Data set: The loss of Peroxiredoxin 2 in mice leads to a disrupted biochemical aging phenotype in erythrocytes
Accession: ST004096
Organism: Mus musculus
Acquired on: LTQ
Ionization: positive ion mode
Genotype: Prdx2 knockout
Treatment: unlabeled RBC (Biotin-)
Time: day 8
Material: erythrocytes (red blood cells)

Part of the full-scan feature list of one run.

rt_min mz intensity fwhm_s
4.21 447.0 7.4e3 5
4.21 460.2 7.1e3 3
4.22 671.3 3.2e4 2
4.22 375.1 1.4e4 3
4.22 946.2 1.4e4 3
4.22 461.2 8.6e3 2
4.22 474.2 8.0e3 2
4.23 406.2 1.2e4 3
4.24 433.2 3.9e4 2
4.24 410.1 1.4e4 6
4.24 337.0 1.2e4 17
4.24 504.7 7.3e3 3
4.24 459.2 7.0e3 2
4.24 464.3 6.7e3 3
4.24 352.2 6.7e3 4
4.25 336.3 7.0e3 8
4.26 264.1 1.6e4 2
4.26 810.8 1.2e4 3
4.26 310.1 1.1e4 5
4.27 277.2 1.1e4 7
4.27 688.3 9.4e3 3
4.27 373.2 9.3e3 7
4.28 174.2 4.7e4 36
4.28 520.9 9.8e3 3
4.28 157.2 4.2e4 35
4.28 390.2 3.7e4 3
4.28 411.8 2.1e4 3
4.28 355.1 1.6e4 3
4.28 276.0 9.0e3 8
4.28 333.1 8.5e3 6
4.28 493.8 7.6e3 2
4.28 467.2 6.6e3 3
4.29 294.1 1.7e4 4
4.29 372.1 1.2e4 3
4.29 664.3 7.2e3 3
4.30 411.3 3.6e4 5
4.30 190.1 2.4e4 16
4.30 414.2 6.7e3 7
4.31 375.2 8.3e3 4
4.31 513.2 8.1e3 3
4.31 449.2 8.1e3 7
4.31 376.1 7.3e3 4
4.32 360.2 7.4e3 7
4.33 423.1 1.0e4 3
4.33 361.2 8.3e3 4
4.33 523.2 1.5e4 3
4.33 117.2 1.2e4 18
4.33 441.3 8.3e3 5
4.33 377.1 7.8e3 9
4.34 522.8 7.6e3 3
4.34 435.5 6.6e3 4
4.35 336.3 1.2e4 8
4.35 537.6 8.7e3 2
4.35 362.0 1.2e4 3
4.36 528.2 7.1e3 6
4.37 448.2 3.2e4 3
4.37 530.2 1.2e4 3
4.38 345.1 7.4e3 4
4.38 275.2 9.0e3 14
4.39 411.7 3.1e4 7
4.39 566.8 1.2e4 2
4.39 665.3 8.2e3 2
4.39 375.1 7.2e3 4
4.40 567.3 1.5e4 3
4.40 604.2 7.1e3 2
4.40 415.4 7.0e3 8
4.40 664.2 6.5e3 3
4.40 105.1 1.4e4 16
4.41 618.2 2.2e4 2
4.42 382.0 4.6e4 2
4.42 453.5 1.1e4 9
4.42 583.3 9.5e3 2
4.43 338.1 3.1e4 3
4.43 281.1 2.3e4 3
4.43 346.2 1.1e4 8
4.43 348.1 1.0e4 6
4.43 586.3 9.0e3 1
4.43 601.0 9.5e3 2
4.44 231.1 4.2e4 3
4.44 483.1 7.1e3 3
4.44 358.2 7.1e3 12
4.45 611.1 1.3e4 2
4.45 365.2 8.0e3 12
4.45 372.2 7.2e3 5
4.45 431.3 3.0e4 3
4.45 408.4 1.9e4 4
4.45 390.4 1.2e4 5
4.45 465.2 9.4e3 2
4.45 416.3 7.2e3 11
4.45 398.2 6.7e3 2
4.46 410.8 3.0e4 6
4.46 456.2 1.1e4 5
4.46 832.0 6.5e3 5
4.47 625.7 2.2e4 2
4.47 258.1 1.4e4 19
4.47 812.2 1.0e4 4
4.47 410.1 1.7e4 5
4.47 810.4 1.0e4 5
4.47 345.2 9.2e3 7
4.47 347.2 8.8e3 3
4.47 156.2 8.5e3 33
4.47 126.2 8.2e3 4
4.48 411.3 3.2e4 6
4.48 534.2 1.4e4 5
4.48 370.3 1.2e4 4
4.48 305.1 1.2e4 31
4.49 220.1 3.6e4 3
4.49 225.1 2.3e4 8
4.49 192.1 2.2e4 8
4.49 634.6 8.4e3 5
4.49 398.3 7.7e3 2
4.49 522.2 6.8e3 3
4.50 655.2 1.2e4 3
4.50 539.2 9.4e3 3
4.50 538.1 7.0e3 4
4.50 403.3 1.5e4 4
4.50 405.1 1.2e4 2
4.50 659.7 6.9e3 3
4.51 420.1 3.1e4 2
4.51 425.3 2.8e4 2
4.51 671.4 7.3e3 3
4.52 504.0 1.7e4 2
4.52 669.8 1.2e4 2
4.52 434.0 8.0e3 4
4.52 664.2 6.6e3 4
4.52 926.5 2.9e4 3
4.52 512.0 2.5e4 2
4.52 484.2 1.3e4 2
4.52 312.1 1.3e4 7
4.52 498.1 8.3e3 3
4.52 491.2 8.1e3 2
4.52 868.3 7.2e3 1
4.53 323.3 3.1e4 69
4.53 529.2 9.6e3 3
4.53 519.4 9.4e3 3
4.53 377.0 9.3e3 2
4.54 399.2 3.7e4 2
4.54 214.2 3.2e4 4
4.54 699.2 1.0e4 2
4.54 461.2 8.9e3 2
4.54 685.0 8.1e3 3
4.54 519.1 7.3e3 7
4.54 236.0 3.3e4 2
4.54 270.1 3.2e4 3
4.54 384.3 1.6e4 10
4.54 116.2 1.6e4 97
4.54 336.6 1.0e4 2
4.54 368.3 1.0e4 9
4.54 398.1 9.5e3 3
4.54 428.1 7.0e3 2
4.56 115.2 1.6e4 22
4.56 128.3 1.2e4 28
4.56 551.2 1.1e4 3
4.56 552.3 9.5e3 5
4.57 210.1 5.8e4 2
4.57 232.1 4.0e4 4
4.57 295.2 1.5e4 29
4.58 208.2 5.1e4 2
4.58 250.2 1.2e4 10
4.58 558.3 1.0e4 5
4.58 562.1 9.5e3 3
4.58 406.1 9.3e3 8
4.59 233.2 4.2e4 2
4.59 473.2 4.2e4 2
4.59 386.2 1.8e4 3
4.59 561.7 1.3e4 2
4.59 564.0 8.7e3 5
4.59 553.3 7.1e3 2
4.59 380.1 6.8e3 3
4.59 374.2 2.4e4 2
4.59 327.2 2.0e4 4
4.59 465.2 1.7e4 2
4.59 456.1 1.6e4 2
4.59 757.5 1.4e4 2
4.59 576.3 1.1e4 4
4.59 452.2 1.1e4 2
4.59 475.3 9.6e3 2
4.59 531.9 8.7e3 2
4.59 468.5 7.0e3 2
4.60 373.2 3.7e4 2
4.60 536.3 3.6e4 2
4.60 372.2 2.9e4 2
4.60 284.2 2.1e4 3
4.60 371.2 1.4e4 3
4.60 466.3 1.3e4 2
4.60 574.3 1.3e4 2
4.60 558.6 9.7e3 2
4.60 772.6 9.6e3 2
4.60 458.0 8.9e3 2
4.60 376.1 8.8e3 4
4.60 578.1 8.4e3 4
4.60 573.5 7.6e3 3
4.61 387.3 2.8e4 2
4.61 584.0 2.8e4 2
4.61 580.2 1.3e4 1
4.61 567.0 9.0e3 4
4.61 572.2 8.1e3 3
4.61 598.3 7.7e3 2
4.61 366.1 7.5e3 17
4.61 570.1 7.4e3 5
